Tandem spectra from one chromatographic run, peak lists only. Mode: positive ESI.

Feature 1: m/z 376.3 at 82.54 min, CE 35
strong (>30%): 226.4 256.1 341.2 345.9 358.3 359.1
medium (5-30%): 108.9 122.9 153.0 167.0 193.6 195.2 199.2 242.2 250.1 265.1 299.3 301.8 311.2 326.5 327.2 334.8 340.4 346.7 348.4 354.6 360.0 367.2

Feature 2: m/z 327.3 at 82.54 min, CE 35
strong (>30%): 310.2
medium (5-30%): 214.2 250.2 282.3
weak (<5%): 129.1 140.8 145.0 155.0 213.1 228.2 249.4 281.6 292.4 293.1 300.3 311.1

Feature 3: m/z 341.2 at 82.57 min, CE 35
strong (>30%): 325.3
medium (5-30%): 307.2 324.5
weak (<5%): 123.0 247.3

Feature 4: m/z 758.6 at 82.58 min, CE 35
strong (>30%): 251.0 614.2 740.4 741.6
medium (5-30%): 281.0 300.9 313.1 318.1 351.4 401.5 405.3 436.5 470.0 476.4 496.0 533.7 586.4 610.0 612.6 646.2 654.3 671.0 672.9 678.1 691.0 712.1 715.3 758.6

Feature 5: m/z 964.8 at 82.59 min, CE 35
strong (>30%): 301.1 476.2 552.5 596.4 810.5 929.0 947.0
medium (5-30%): 429.4 467.5 506.4 522.1 525.4 565.6 601.5 686.4 728.9 803.8 906.0 911.7

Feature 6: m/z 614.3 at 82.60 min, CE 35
strong (>30%): 547.0 553.3 596.4
medium (5-30%): 179.2 239.2 283.5 309.9 335.8 360.1 381.1 385.5 391.5 428.3 432.0 436.6 463.4 539.7 556.4 560.6 567.8 568.8 572.6 573.3 578.1 579.6 582.3 595.5 605.6

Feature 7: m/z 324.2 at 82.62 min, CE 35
strong (>30%): 268.2
weak (<5%): 212.1

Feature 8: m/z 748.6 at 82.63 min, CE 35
strong (>30%): 269.1 455.2 574.6 575.9 587.3 671.2 704.7 730.5 731.1
medium (5-30%): 383.2 450.5 479.2 497.5 526.2 527.1 557.1 610.6 635.2 639.7 647.2 649.8 672.6 687.7 692.2 701.5 703.4 712.4 713.4

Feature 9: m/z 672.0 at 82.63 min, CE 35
strong (>30%): 365.3 483.1 653.4
medium (5-30%): 223.0 313.4 384.8 423.4 425.1 435.6 472.2 496.8 513.6 517.7 530.7 537.1 567.3 573.2 588.8 598.6 613.4 621.6 625.3 626.2 636.3 639.4 640.1 654.5 662.2

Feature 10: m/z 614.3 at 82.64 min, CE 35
strong (>30%): 499.3 556.2 571.9 595.8 597.2
medium (5-30%): 209.1 265.3 309.3 321.2 325.2 367.2 368.3 377.6 391.4 400.2 418.3 425.3 426.3 430.3 520.6 536.1 568.0 570.6 578.5 579.3 586.8 602.1 614.6

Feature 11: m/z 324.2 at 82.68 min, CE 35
strong (>30%): 268.1
weak (<5%): 212.2

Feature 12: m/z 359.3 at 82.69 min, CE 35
strong (>30%): 341.2
medium (5-30%): 251.3 265.3
weak (<5%): 138.9 149.1 197.1 210.9 213.2 247.1 268.6 269.3 287.1 301.1 311.4 315.3 323.2 349.8

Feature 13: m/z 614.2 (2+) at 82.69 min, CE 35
strong (>30%): 227.2 261.3 305.4 314.7 354.4 369.2 425.4 440.4 493.2 511.1 546.7 553.4 590.7 595.5 596.7 597.3 760.7
medium (5-30%): 232.5 253.1 303.6 406.8 482.2 486.5 525.6 539.4 551.3 600.9 783.4

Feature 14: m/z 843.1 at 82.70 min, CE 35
strong (>30%): 655.4 746.0 768.2 786.0 796.4 823.7 825.6
medium (5-30%): 257.3 294.3 364.1 422.4 562.0 566.4 571.1 592.7 635.3 662.1 670.5 710.2 724.5 741.8 798.2 820.8 824.4

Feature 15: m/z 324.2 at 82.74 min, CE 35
strong (>30%): 268.1
weak (<5%): 212.0

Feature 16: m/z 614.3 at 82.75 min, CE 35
strong (>30%): 263.6 265.3 396.3 480.4 556.3 567.6 583.1 585.8 596.2 597.3
medium (5-30%): 194.9 267.7 283.4 295.9 308.3 397.1 398.2 405.5 415.3 450.0 461.5 474.4 506.8 509.6 524.6 540.1 550.1 573.0

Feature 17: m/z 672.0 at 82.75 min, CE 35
strong (>30%): 353.9 367.3 373.8 385.1 417.4 511.3 539.1 555.3 583.1 625.2 648.2 653.6
medium (5-30%): 209.3 214.9 277.1 293.2 347.2 379.1 389.5 391.4 399.1 449.6 474.5 514.3 523.4 575.0 652.9 655.4

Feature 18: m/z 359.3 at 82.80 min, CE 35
strong (>30%): 341.3
medium (5-30%): 247.2 251.2 265.3 314.8 318.1 323.3 340.2
weak (<5%): 120.9 123.0 196.9 269.0 271.0 313.2 327.9 331.0 350.2

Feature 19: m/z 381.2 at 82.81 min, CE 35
strong (>30%): 363.3
weak (<5%): 308.3 323.3 335.2 337.3 345.0

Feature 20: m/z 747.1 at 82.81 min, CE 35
strong (>30%): 283.3 304.0 349.5 366.5 427.2 455.5 470.3 555.5 599.7 618.4 642.6 647.1 669.6 676.0 678.3 703.2 728.9
medium (5-30%): 292.5 307.4 379.6 429.1 437.5 477.6 499.2 532.4 595.0 688.1 700.2

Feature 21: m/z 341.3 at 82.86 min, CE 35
strong (>30%): 323.2
weak (<5%): 120.9 135.1 146.9 149.1 161.1 175.0 247.2 305.3

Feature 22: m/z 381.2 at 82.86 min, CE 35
strong (>30%): 363.3
weak (<5%): 280.9 290.5 293.2 321.3 323.1 339.8 345.2 364.3

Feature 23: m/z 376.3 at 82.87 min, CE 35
strong (>30%): 331.2 341.5 358.3 359.1
medium (5-30%): 131.1 137.1 138.9 175.2 199.2 211.2 220.3 233.0 242.9 250.0 263.4 275.2 287.3 298.8 304.0 326.6 327.4 330.1 335.3 340.8 345.2 357.3 367.4 376.4

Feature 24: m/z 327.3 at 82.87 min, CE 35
strong (>30%): 310.2
medium (5-30%): 214.1 228.0 282.3 292.4 311.1
weak (<5%): 111.1 130.0 143.0 144.0 156.1 213.3 250.3 293.3

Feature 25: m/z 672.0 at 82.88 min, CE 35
strong (>30%): 349.4 423.3 483.2 635.2 652.9 653.6
medium (5-30%): 197.1 209.2 233.2 251.1 295.2 307.3 335.3 341.3 395.4 432.4 455.2 467.4 479.5 496.2 567.5 573.5 590.3 597.2 623.3 625.6 654.6 661.3

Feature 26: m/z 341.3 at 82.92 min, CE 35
strong (>30%): 325.2
medium (5-30%): 307.2
weak (<5%): 247.3

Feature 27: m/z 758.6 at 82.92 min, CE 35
strong (>30%): 281.2 303.3 349.3 385.4 395.2 411.1 416.2 496.2 502.5 509.0 555.5 564.6 576.2 577.8 598.5 621.0 665.9 690.8 700.6 707.7 722.2 725.8 739.6 740.6
medium (5-30%): 265.3 507.5 641.9 694.5

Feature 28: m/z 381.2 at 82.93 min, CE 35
strong (>30%): 363.3
weak (<5%): 234.7 293.2 323.1 335.2 339.7 345.1 364.3 371.8 373.2

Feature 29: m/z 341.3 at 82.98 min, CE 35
strong (>30%): 325.2
medium (5-30%): 307.3
weak (<5%): 247.2

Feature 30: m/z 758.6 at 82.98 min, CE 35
strong (>30%): 719.9 740.5
medium (5-30%): 307.3 325.1 329.6 371.4 377.4 378.4 397.1 414.2 417.3 441.1 466.4 478.7 496.4 528.2 554.6 569.9 610.4 621.5 622.3 680.3 699.9 712.4 721.5 731.2 739.6 758.6

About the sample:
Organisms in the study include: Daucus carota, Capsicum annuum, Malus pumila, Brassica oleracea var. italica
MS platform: LTQ-FT (Thermo Fisher Scientific)
Run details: tissue: flesh of fruit; organism: Vitis sp.; isolate: KDRI2022_SE62_KP007
Dataset: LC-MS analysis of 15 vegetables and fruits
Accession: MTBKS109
